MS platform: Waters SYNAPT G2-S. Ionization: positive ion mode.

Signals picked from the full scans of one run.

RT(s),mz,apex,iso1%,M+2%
386,411.235,2.9e3,-,-
386,147.080,2.8e3,-,-
386,551.282,2.8e3,-,-
386,344.188,2.8e3,-,-
386,249.148,2.6e3,-,-
386,499.250,2.3e3,-,-
386,310.165,2.2e3,-,-
386,163.112,2.1e3,-,-
386,173.097,1.6e3,-,-
386,353.229,1.5e3,-,-
386,525.230,1.5e3,-,-
386,231.175,1.3e3,-,-
390,229.158,3.7e3,-,-
390,346.202,3.7e3,-,-
390,395.205,3.6e3,-,-
390,221.154,3.4e3,-,-
390,273.185,3.3e3,-,-
390,335.184,3.0e3,-,-
390,179.143,2.9e3,-,-
390,261.147,2.8e3,-,-
390,259.169,2.7e3,-,-
390,241.196,2.2e3,-,-
390,463.231,1.9e3,-,-
390,291.195,1.6e3,-,-
395,247.169,3.7e3,-,-
395,277.179,3.4e3,-,-
395,337.163,3.3e3,-,-
395,135.081,3.2e3,-,-
395,245.154,3.1e3,-,-
395,391.209,2.6e3,-,-
395,309.205,2.4e3,-,-
395,267.158,2.3e3,-,-
395,491.224,2.2e3,-,-
395,319.152,1.9e3,-,-
395,311.183,1.4e3,-,-
399,565.299,3.7e3,-,-
399,335.237,3.6e3,-,-
399,135.118,3.3e3,-,-
399,531.294,3.1e3,-,-
399,467.189,2.9e3,-,-
